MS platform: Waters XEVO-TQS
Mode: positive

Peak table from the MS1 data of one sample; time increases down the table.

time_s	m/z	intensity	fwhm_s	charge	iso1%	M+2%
979	391.604	8.4e6	10	-	-	-
979	225.318	7.8e6	15	-	-	-
979	94.681	7.5e6	10	-	-	-
980	165.957	1.5e7	272	-	-	-
980	194.197	1.2e7	226	-	-	-
980	542.189	8.1e6	8	-	-	-
980	689.052	7.9e6	12	-	-	-
981	195.413	1.0e7	70	-	-	-
981	206.427	8.5e6	7	-	-	-
981	176.779	8.2e6	14	-	-	-
981	120.745	7.6e6	6	-	-	-
982	206.299	1.3e7	248	-	-	-
982	151.420	9.6e6	25	-	-	-
982	390.963	9.1e6	33	-	-	-
984	121.130	9.1e6	12	-	-	-
984	83.153	9.0e6	18	-	-	-
984	604.354	8.4e6	9	-	-	-
984	256.182	8.2e6	17	-	-	-
984	214.176	8.0e6	8	-	-	-
985	121.706	1.4e7	263	-	-	-
985	100.829	1.1e7	33	-	-	-
985	101.341	7.7e6	10	-	-	-
986	118.056	1.1e7	28	-	-	-
986	101.277	1.0e7	8	-	-	-
986	97.307	9.3e6	20	-	-	-
986	214.048	9.1e6	13	-	-	-
986	163.139	8.0e6	9	-	-	-
986	84.690	7.9e6	17	-	-	-
987	166.021	1.6e7	292	-	-	-
987	393.140	1.1e7	63	-	-	-
987	100.765	8.1e6	16	-	-	-
987	149.755	7.6e6	8	-	-	-
988	180.109	1.7e7	310	-	-	-
988	150.075	1.1e7	58	-	-	-
988	106.977	9.7e6	24	-	-	-
988	660.307	9.2e6	10	-	-	-
988	179.020	8.3e6	13	-	-	-
988	81.104	8.1e6	7	-	-	-
989	166.341	1.4e7	252	-	-	-
989	121.578	1.1e7	19	-	-	-
989	194.389	1.0e7	57	-	-	-
989	80.976	9.5e6	15	-	-	-
989	193.748	8.5e6	5	-	-	-
990	165.636	1.1e7	127	-	-	-
990	149.947	1.1e7	51	-	-	-
990	148.474	1.0e7	22	-	-	-
990	94.809	9.1e6	46	-	-	-
990	542.381	8.8e6	13	-	-	-
990	394.805	8.5e6	21	-	-	-
990	395.189	8.5e6	11	-	-	-
990	282.178	7.4e6	8	-	-	-
991	114.277	1.5e7	236	-	-	-
991	688.988	7.8e6	11	-	-	-
992	778.742	1.1e7	9	-	-	-
992	106.913	1.0e7	139	-	-	-
992	80.912	9.0e6	27	-	-	-
992	282.242	8.8e6	7	-	-	-
992	282.050	8.7e6	5	-	-	-
992	81.232	8.3e6	6	-	-	-
992	689.116	8.0e6	13	-	-	-
992	84.626	7.8e6	8	-	-	-
992	214.240	7.5e6	14	-	-	-
993	393.525	9.5e6	55	-	-	-
993	177.355	9.4e6	29	-	-	-
993	83.281	8.1e6	18	-	-	-
993	394.933	8.1e6	11	-	-	-
994	391.476	9.5e6	70	-	-	-
994	100.701	9.2e6	12	-	-	-
994	394.869	8.7e6	24	-	-	-
994	83.217	8.5e6	18	-	-	-
994	83.153	8.3e6	10	-	-	-
995	179.853	1.4e7	264	-	-	-
995	106.849	9.7e6	28	-	-	-
995	114.405	9.4e6	12	-	-	-
995	70.537	9.1e6	9	-	-	-
995	395.253	8.8e6	22	-	-	-
995	394.997	8.2e6	14	-	-	-
995	137.075	7.4e6	7	-	-	-
996	122.090	1.9e7	339	-	-	-
996	179.660	1.1e7	114	-	-	-
996	166.469	8.6e6	31	-	-	-
996	687.900	7.4e6	5	-	-	-
997	56.639	1.0e7	31	-	-	-
997	705.377	9.3e6	18	-	-	-
997	81.104	8.3e6	8	-	-	-
998	206.171	1.4e7	253	-	-	-
998	206.235	1.4e7	293	-	-	-
998	166.405	1.2e7	241	-	-	-
998	392.884	8.4e6	15	-	-	-
998	214.112	7.8e6	6	-	-	-
999	206.043	1.4e7	279	-	-	-
999	194.325	1.2e7	14	-	-	-
999	390.899	1.0e7	16	-	-	-
999	149.947	9.7e6	11	-	-	-
1000	121.962	1.8e7	342	-	-	-
1000	165.700	1.3e7	230	-	-	-
1001	113.829	1.6e7	247	-	-	-
1001	149.755	8.6e6	10	-	-	-
1001	225.125	7.8e6	5	-	-	-
1002	118.248	9.7e6	15	-	-	-
